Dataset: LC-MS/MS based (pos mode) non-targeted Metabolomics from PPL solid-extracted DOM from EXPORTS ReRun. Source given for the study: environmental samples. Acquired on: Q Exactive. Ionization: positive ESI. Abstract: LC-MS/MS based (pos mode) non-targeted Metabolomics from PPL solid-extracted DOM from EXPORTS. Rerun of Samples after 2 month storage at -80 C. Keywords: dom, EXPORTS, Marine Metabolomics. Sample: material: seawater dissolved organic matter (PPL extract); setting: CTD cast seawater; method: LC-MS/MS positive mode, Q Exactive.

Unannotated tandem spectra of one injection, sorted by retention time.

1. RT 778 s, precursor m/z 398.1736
128.9817 : 4
217.1947 : 16
217.2212 : 12
260.7510 : 4
303.3113 : 4
303.3450 : 5
338.9596 : 3
357.1472 : 100
398.1720 : 6

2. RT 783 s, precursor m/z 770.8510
74.0968 : 10
90.9770 : 51
158.9643 : 49
212.2043 : 6
226.9515 : 100
297.7327 : 7
319.1248 : 6
356.8253 : 5
362.9257 : 6
371.1626 : 26

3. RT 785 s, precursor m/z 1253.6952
102.0487 : 1
111.1170 : 8
149.0236 : 4
169.0473 : 10
171.0054 : 4
259.1342 : 3
279.1571 : 4
297.1686 : 5
317.1365 : 4
335.1047 : 1
371.1657 : 1
407.2767 : 2
445.1824 : 18
465.1535 : 5
555.2916 : 6
573.3035 : 12
575.2610 : 2
593.2732 : 5
683.4127 : 6
721.3176 : 8
831.4296 : 2
849.4385 : 7
869.4119 : 3
959.5518 : 5
997.4498 : 3
1125.5798 : 15
1253.6963 : 100

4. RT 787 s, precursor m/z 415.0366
73.0474 : 59
75.0266 : 2
80.9484 : 3
91.0578 : 100
93.0371 : 2
114.0736 : 11
167.0554 : 2
218.2017 : 3
326.9655 : 6
344.9762 : 96
357.1469 : 13
367.9922 : 6
415.0362 : 13

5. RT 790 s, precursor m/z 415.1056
73.0474 : 39
80.9483 : 26
82.9453 : 6
91.0578 : 77
114.0733 : 10
141.9789 : 4
256.3165 : 4
271.2567 : 4
326.9673 : 7
344.9763 : 75
357.0959 : 6
357.1463 : 100

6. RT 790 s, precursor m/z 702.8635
74.0968 : 6
90.9772 : 64
152.1837 : 4
158.9642 : 55
219.0293 : 17
226.9515 : 100
294.9387 : 4
340.2346 : 5
362.9236 : 7
371.1605 : 18

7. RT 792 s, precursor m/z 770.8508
74.0969 : 8
90.9772 : 65
158.9641 : 59
161.9646 : 5
210.1852 : 6
226.9516 : 100
294.9408 : 7
362.9268 : 12
371.1644 : 30
467.3779 : 6
544.2634 : 6

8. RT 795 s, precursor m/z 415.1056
73.0475 : 9
80.9483 : 25
82.9454 : 9
91.0580 : 19
118.9023 : 4
256.8026 : 4
305.9783 : 4
335.3731 : 4
344.9770 : 19
357.1469 : 100

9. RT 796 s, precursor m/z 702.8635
74.0971 : 5
89.0602 : 5
90.9771 : 68
131.0576 : 4
158.9642 : 60
217.1935 : 12
217.2206 : 24
226.9516 : 100
303.3413 : 7
362.9214 : 5
371.1611 : 17

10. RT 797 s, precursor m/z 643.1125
59.0464 : 3
90.9770 : 11
137.8284 : 4
147.0565 : 4
217.0472 : 34
227.8255 : 4
303.3201 : 6
341.3435 : 4
371.1626 : 100
439.1490 : 11

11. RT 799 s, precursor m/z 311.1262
119.1110 : 3
142.9386 : 100
280.9261 : 4
303.3251 : 6
311.1263 : 56

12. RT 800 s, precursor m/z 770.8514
80.9483 : 5
90.9771 : 64
158.9643 : 54
160.0119 : 5
166.8068 : 6
210.1852 : 73
212.1703 : 7
217.9081 : 6
226.9511 : 100
227.2124 : 16
362.9264 : 8
371.1633 : 28
